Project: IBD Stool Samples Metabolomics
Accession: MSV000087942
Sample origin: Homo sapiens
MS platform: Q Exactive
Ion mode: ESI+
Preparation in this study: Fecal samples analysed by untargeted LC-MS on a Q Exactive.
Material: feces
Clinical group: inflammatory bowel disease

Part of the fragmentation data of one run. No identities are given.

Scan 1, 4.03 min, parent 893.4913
Mass,rel_int
75.0582,269
80.9480,8080
82.9450,807
91.8886,1038
144.9771,268
193.8894,342
249.8026,302
346.3138,342
429.2614,1492
451.2433,9999
452.2471,2496
473.9447,319
486.3204,330
487.2204,4753
487.3227,404
488.2229,1285
489.2188,1110
520.9899,367

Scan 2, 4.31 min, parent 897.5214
Mass,rel_int
80.9481,9999
82.9451,1247
250.9620,111
355.2631,483
373.2740,322
391.2837,108
431.2776,372
432.2784,188
453.2592,1631
454.2622,431
489.2362,3403
489.2852,220
489.3190,4299
490.2388,857
490.3223,1139
491.2337,467
555.7827,113
604.6930,138

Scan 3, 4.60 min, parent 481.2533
Mass,rel_int
67.0548,261
81.0702,245
90.9767,6830
91.8882,258
95.0858,211
96.9710,208
142.1804,212
154.9604,201
163.1496,205
170.2089,251
188.0150,236
210.0787,197
219.2644,203
264.7589,201
341.0293,219
383.9849,254
435.2485,9999
436.2516,3310

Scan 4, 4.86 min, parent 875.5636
Mass,rel_int
61.9721,545
73.0783,530
90.9768,3027
91.8887,909
136.8534,493
242.9487,598
294.9863,558
352.3960,587
392.8671,598
437.2644,9999
438.2691,2191

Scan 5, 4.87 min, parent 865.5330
Mass,rel_int
80.9481,9999
82.9451,1185
83.0012,115
91.8886,148
115.0783,104
163.1738,101
473.2406,1380
474.2430,504
475.2379,118
520.2385,112
551.4283,113
636.1702,112

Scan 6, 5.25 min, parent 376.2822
Mass,rel_int
67.9488,451
79.9673,495
90.9769,1559
94.8905,498
147.1768,552
158.9641,729
183.8326,577
219.0059,620
295.8081,649
376.2820,9999

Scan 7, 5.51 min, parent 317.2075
Mass,rel_int
90.9768,948
91.8881,1077
91.8906,905
97.0647,1052
102.0286,622
109.1012,937
111.0808,637
121.1013,608
317.2087,9999

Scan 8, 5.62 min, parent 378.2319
Mass,rel_int
80.9480,3220
91.8899,1149
97.0649,481
106.1390,433
115.9937,535
117.9571,456
145.1339,624
147.8453,527
243.0905,1167
319.1954,3391
321.2266,622
337.2051,9999
338.2086,2141
343.2218,1212
347.8900,527
355.2157,4409
356.2186,1500

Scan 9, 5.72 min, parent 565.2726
Mass,rel_int
68.0084,485
90.9767,9999
151.1920,558
158.9643,4245
166.2156,669
177.8068,551
198.1624,594
203.0848,552
226.9516,1931
325.6597,594
557.2164,795

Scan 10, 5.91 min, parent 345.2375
Mass,rel_int
119.0859,67
345.2378,9999

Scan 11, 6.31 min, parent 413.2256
Mass,rel_int
86.0965,181
89.0203,168
90.9768,380
97.1013,200
119.0859,1898
345.2381,9999
346.2414,2524
347.1967,628
347.2449,172
364.0888,175
411.6819,204

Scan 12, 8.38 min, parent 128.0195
Mass,rel_int
77.0014,612
82.0653,545
84.0446,331
84.0809,323
85.0070,2103
86.0065,9999
88.9527,398
94.0122,414
95.0117,1449
98.0137,843
100.0245,470
104.9519,301
105.0036,451
111.9685,5571
112.9670,1792
118.0351,969
118.9677,458
128.0195,492
